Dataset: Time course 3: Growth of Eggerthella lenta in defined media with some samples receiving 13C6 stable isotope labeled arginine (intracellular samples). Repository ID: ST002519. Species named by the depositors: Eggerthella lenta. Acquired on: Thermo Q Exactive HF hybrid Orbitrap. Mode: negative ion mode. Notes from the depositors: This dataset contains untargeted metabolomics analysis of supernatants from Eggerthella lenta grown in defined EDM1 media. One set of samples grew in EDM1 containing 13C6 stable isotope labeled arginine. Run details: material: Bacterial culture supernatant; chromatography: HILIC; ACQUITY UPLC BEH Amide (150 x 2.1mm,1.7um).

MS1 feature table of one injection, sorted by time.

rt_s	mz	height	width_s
257	227.8947	1.1e4	121
257	407.8264	8.8e3	8
257	100.0405	8.1e3	16
257	103.9766	8.1e3	16
257	345.8201	8.1e3	5
257	112.0517	7.6e3	6
257	216.8724	6.8e3	10
257	256.8934	1.4e4	96
258	132.8392	2.2e4	18
258	146.9056	1.8e4	15
258	187.8126	1.5e4	11
258	241.8284	1.4e4	11
258	118.0299	1.1e4	105
258	118.9266	9.1e3	8
258	425.8140	8.5e3	5
258	215.0101	8.4e3	32
258	300.9200	7.6e3	8
259	241.8930	1.8e4	5
259	241.9137	1.2e4	10
259	398.7948	1.1e4	17
259	350.8686	9.8e3	16
259	210.0596	9.7e3	9
260	90.9883	5.9e4	4
260	136.8941	1.3e4	11
260	166.8332	9.8e3	25
260	150.0019	9.6e3	11
260	116.0123	7.5e3	11
260	112.9644	2.5e4	5
260	134.8379	2.0e4	7
260	192.8904	6.8e3	4
261	117.0558	8.9e3	10
261	213.0734	8.1e3	8
261	105.0178	6.8e3	12
261	98.9393	6.8e3	10
262	91.0201	5.4e4	10
262	212.1309	2.2e4	10
262	143.0544	9.3e3	7
263	140.9861	5.1e4	10
263	112.9903	1.2e4	4
264	206.1552	1.1e4	28
264	165.9293	9.3e3	26
265	292.8965	8.2e4	63
265	61.9794	4.2e4	5
265	214.8236	2.7e4	5
265	218.8764	2.7e4	80
265	190.8811	2.6e4	5
265	241.8935	1.9e4	5
265	241.8315	1.8e4	8
265	187.8153	1.5e4	15
265	136.8933	1.0e4	9
265	257.9136	8.2e3	8
265	223.9003	7.9e3	5
265	108.9357	6.0e4	140
265	61.9870	4.0e4	10
265	190.9179	1.8e4	14
265	127.8703	8.7e3	11
265	176.8175	8.4e3	8
266	170.8842	7.4e4	74
266	275.9061	4.6e4	116
266	146.9707	2.3e4	11
266	352.8815	1.4e4	41
266	203.8880	1.4e4	25
266	60.9754	8.3e3	29
266	242.8883	7.9e3	13
266	193.0701	7.9e3	5
266	271.9217	7.5e3	12
266	238.7567	7.2e3	5
266	127.0149	7.2e3	8
266	193.9323	7.0e3	7
267	113.0087	2.5e4	4
267	124.8912	2.4e4	60
267	188.9041	2.1e4	48
267	128.0379	1.1e4	16
267	236.9009	1.0e4	23
267	91.9213	9.3e3	7
267	138.9876	8.8e3	10
267	159.8695	8.4e3	15
267	417.8553	8.3e3	4
267	137.9178	7.6e3	9
267	143.0350	6.9e3	9
268	184.9150	1.4e4	13
268	190.9397	1.4e4	7
268	213.0736	8.7e3	8
268	309.8587	8.4e3	28
268	229.9734	8.0e3	5
268	201.9834	7.5e3	6
268	217.8779	2.3e4	47
268	212.0165	1.9e4	9
268	187.8124	1.5e4	4
268	200.9993	1.0e4	23
269	61.9970	3.8e4	7
269	210.0595	8.9e3	8
269	358.8464	8.9e3	7
269	421.8374	8.8e3	4
270	385.8742	1.0e4	8
270	62.9854	9.1e3	20
270	173.0820	8.4e3	11
270	179.9029	6.8e3	15
271	277.9065	7.6e3	8
272	241.8324	1.8e4	7
272	82.9720	1.0e4	14
272	175.9814	8.7e3	10
272	206.1552	7.9e3	5
272	188.8948	2.7e4	64
272	214.8243	2.7e4	7
272	148.9391	2.0e4	20
272	302.8990	1.4e4	56
272	136.8939	1.0e4	10
272	189.8101	1.0e4	35
272	159.0664	1.0e4	8
272	165.0751	9.5e3	26
273	215.8808	6.7e4	66
273	68.0142	3.7e4	235
273	370.8396	2.0e4	36
273	113.8939	1.9e4	42
273	205.8857	1.1e4	22
273	101.0245	1.1e4	63
273	174.9264	8.9e3	16
273	127.9241	7.9e3	5
274	128.9596	3.8e4	172
274	213.9168	3.2e4	41
274	214.9367	2.8e4	5
274	190.9758	2.6e4	5
274	146.9414	2.0e4	11
274	171.0664	1.8e4	7
274	161.0569	9.6e3	20
274	279.8568	8.7e3	20
274	328.8287	6.9e3	8
274	182.9194	2.7e4	50
274	214.9405	2.1e4	19
274	146.9072	2.0e4	7
274	190.9385	1.7e4	26
274	214.8919	1.6e4	9
274	245.9030	1.4e4	12
274	60.4761	1.4e4	47
274	314.8179	1.1e4	28
274	187.8935	1.1e4	40
274	196.8933	1.0e4	7
274	169.8876	8.8e3	4
274	189.8891	7.0e3	8
275	405.8321	1.3e4	25
275	193.9108	1.2e4	30
275	92.0507	7.8e3	4
276	103.9202	5.1e4	36
276	212.0199	2.3e4	23
276	499.7806	1.0e4	7
276	345.8202	9.5e3	22
276	116.0126	8.2e3	7
276	216.9377	8.2e3	8
276	321.8724	7.6e3	15
276	235.8599	7.5e3	16
277	163.8822	2.6e4	38
277	125.9258	2.1e4	15
277	60.4752	1.7e4	58
277	472.8339	1.2e4	7
277	100.0405	1.0e4	17
277	246.8646	9.4e3	9
277	235.0825	3.6e4	6
277	247.8926	3.1e4	50
277	146.9054	2.2e4	35
277	241.8297	2.0e4	20
277	89.9411	1.1e4	13
277	417.8552	1.0e4	29
277	338.8411	9.4e3	12
277	177.9033	7.4e3	5
278	149.9133	1.6e4	28
278	122.0247	1.1e4	10
280	241.9699	1.9e4	17
280	104.9281	1.8e4	29
280	180.9732	8.4e3	10
280	235.9940	8.3e3	6
280	178.9043	7.9e3	7
281	102.9336	1.8e4	7
281	216.8185	1.0e4	45
281	290.9011	1.0e4	10
281	158.0461	9.1e3	9
281	128.0376	7.9e3	5
281	150.0019	7.0e3	5
282	166.8918	1.8e4	48
282	112.9898	1.8e4	10
282	190.9385	1.7e4	7
282	342.8534	9.9e3	57
282	393.8032	9.5e3	18
282	316.8016	8.5e3	4
282	146.9996	8.3e3	9
282	189.8891	8.0e3	4
282	91.9213	7.8e3	13
283	228.9047	3.3e4	61
283	244.8971	2.6e4	42
283	337.8621	2.1e4	11
283	355.8499	2.0e4	55
283	263.9200	1.8e4	52
283	144.8945	1.4e4	5
283	187.8888	1.4e4	45
283	214.0813	1.3e4	42
283	501.7811	1.1e4	19
283	271.9215	9.6e3	10
283	180.9234	8.6e3	10
283	284.8383	7.8e3	10
283	246.9287	7.4e3	6
283	389.8415	7.0e3	5
283	213.8835	6.1e4	70
283	207.9310	3.8e4	99
283	403.8318	2.9e4	62
283	222.9136	2.5e4	59
283	190.8886	2.2e4	33
283	220.8732	1.2e4	63
283	231.8707	1.1e4	12
283	421.8370	1.0e4	7
283	231.8655	8.0e3	8
283	174.0885	7.9e3	7
283	298.8558	7.8e3	4
284	230.7665	8.3e4	113
284	163.9083	2.9e4	70
284	205.9234	1.9e4	70
284	136.8946	1.5e4	38
284	352.8531	1.4e4	44
284	150.9163	1.2e4	53
284	238.7568	1.2e4	8
284	74.0248	1.2e4	33
284	233.1045	1.0e4	10
284	162.9400	7.4e3	8
285	206.9219	2.2e4	44
286	190.8824	2.6e4	13
286	146.9710	2.5e4	28
286	132.8411	2.5e4	14
286	112.9646	2.1e4	14
286	146.9983	1.0e4	23
286	114.9899	1.0e4	31
286	294.8310	8.6e3	13
286	249.8925	7.4e3	3
286	90.9885	5.1e4	13
286	113.0087	1.8e4	7
287	91.0004	2.1e4	12
287	184.8899	1.4e4	32
287	193.9269	1.3e4	44
287	187.8935	9.6e3	21
287	224.9024	9.4e3	7
287	184.9021	7.6e3	5
287	113.9263	7.5e3	3
288	122.8941	7.5e4	76
288	190.9180	1.8e4	7
288	127.9241	9.0e3	11
288	190.9417	8.5e3	6
288	235.8601	7.2e3	10
289	353.8492	4.4e4	64
289	103.9202	3.9e4	26
289	61.9969	3.8e4	4
289	100.9535	2.0e4	62
289	219.9301	1.8e4	61
289	165.9060	1.6e4	15
289	164.0354	1.3e4	54
289	212.0634	1.2e4	4
289	128.0382	9.7e3	5
289	309.8577	9.0e3	9
289	289.8857	8.8e3	8
289	174.8648	7.6e3	6
289	180.8130	7.1e3	6
289	140.9862	6.1e4	32
289	225.7962	9.5e3	7
289	127.0150	8.3e3	9
289	139.9032	6.9e3	7
290	231.8711	1.1e4	8
290	137.9178	1.0e4	7
290	91.0302	9.3e3	30
290	407.8270	9.0e3	5
291	134.8720	1.3e4	25
291	100.0405	8.5e3	21
292	161.0457	2.7e4	63
292	335.8624	2.5e4	53
292	146.9717	2.2e4	5
292	101.9520	2.0e4	53
292	194.0824	1.7e4	57
292	241.8335	1.1e4	7
292	135.0313	9.8e3	6
292	180.9732	9.7e3	29
292	192.8904	8.9e3	13
292	103.9766	8.6e3	11
292	91.0198	5.7e4	23
292	190.9777	3.1e4	27
292	132.8964	3.0e4	25
292	113.0077	2.5e4	24
292	132.8736	2.4e4	32
292	390.8380	1.7e4	14
292	241.9695	1.4e4	21
292	214.8896	1.4e4	7
292	189.9058	1.3e4	30
292	101.9410	9.2e3	12
293	214.9375	2.7e4	41
293	102.9021	2.0e4	84
293	249.8921	1.4e4	5
293	215.0100	1.1e4	18
293	103.9493	8.6e3	3
293	165.0013	8.6e3	15
293	499.7805	8.1e3	18
294	340.8551	1.8e4	27
294	178.9161	1.5e4	54
294	372.8399	1.4e4	55
294	343.8938	1.3e4	156
294	198.8902	1.1e4	38
294	125.0356	1.0e4	7
294	174.9264	8.6e3	4
294	379.8657	8.6e3	9
294	112.9893	2.4e4	7
294	223.9121	1.7e4	14
294	112.0517	1.1e4	26
294	292.8703	1.0e4	11
294	119.0253	8.8e3	13
294	66.9440	7.9e3	15
294	231.8654	7.1e3	7
294	159.0664	7.0e3	4
295	90.9876	5.8e4	4
295	180.9192	4.5e4	43
295	134.8360	3.4e4	4
295	132.8393	3.3e4	4
295	190.8807	3.2e4	10
295	190.9382	2.0e4	16
295	357.8265	1.9e4	27
295	146.9415	1.8e4	21
295	214.8923	1.5e4	7
295	186.1138	1.2e4	20
296	241.8283	1.4e4	16
296	224.9155	1.1e4	19
296	202.9399	7.7e3	6
297	100.9051	4.5e4	123
297	85.9997	4.1e4	42
297	214.9405	2.4e4	4
297	146.9067	2.3e4	23
297	190.9792	2.3e4	5
297	484.7907	1.6e4	47
297	122.0248	1.4e4	50
297	290.8541	1.2e4	7
297	393.8032	1.0e4	38
297	162.9400	8.3e3	4
297	236.7591	3.7e4	116
297	192.9330	2.4e4	52
297	112.9637	2.4e4	10
297	212.0192	2.2e4	15
297	216.8839	2.1e4	15
297	112.0405	1.4e4	21
297	241.8320	1.3e4	10
297	342.8358	1.2e4	13
297	116.9961	1.2e4	34
297	165.9293	9.5e3	11
297	116.0126	8.9e3	21
297	193.9324	8.4e3	5
297	202.9980	6.9e3	7
298	214.8220	2.8e4	41
298	384.8464	2.0e4	15
298	190.9184	1.7e4	15
298	176.8175	1.4e4	63
298	158.0460	1.2e4	10
298	187.0977	1.1e4	49
298	136.8335	1.1e4	46
298	174.9263	7.1e3	6
299	140.9862	5.5e4	10
299	388.8419	4.0e4	67
299	482.7901	2.2e4	63
299	314.8180	1.4e4	12
299	128.0088	1.1e4	60
299	136.0404	9.3e3	33
299	224.9024	9.2e3	5
299	374.8172	8.9e3	14
300	184.9023	7.8e3	3
300	134.8713	1.8e4	12
300	387.2870	1.3e4	4
300	233.1045	1.3e4	32
300	170.0461	1.0e4	13
300	171.0776	7.1e3	7
301	334.8639	2.5e4	48
301	297.8274	2.0e4	30
301	214.8924	1.5e4	5
301	214.0814	1.4e4	31
301	190.9207	1.3e4	11
301	64.9458	1.2e4	92
301	360.8819	9.8e3	11
301	238.8703	9.7e3	7
301	159.8694	8.8e3	7
301	180.9233	7.0e3	12
301	231.9974	6.8e3	11
302	138.9876	1.4e4	38
302	407.8268	1.3e4	7
302	316.9095	1.1e4	8
302	218.8819	9.3e3	10
302	476.7381	7.9e3	9
302	146.9716	2.3e4	15
302	190.9388	1.5e4	12
302	146.9454	1.2e4	5
302	65.0145	7.5e3	6
302	406.8282	7.0e3	4
303	134.8938	3.9e4	7
303	189.9061	1.5e4	33
303	103.9496	8.5e3	6
304	193.9269	9.8e3	7
304	118.0047	9.5e3	6
304	216.9355	9.3e3	52
304	161.9137	7.8e3	10
304	294.8307	7.6e3	4
304	488.7672	7.2e3	10
305	146.9074	1.6e4	12
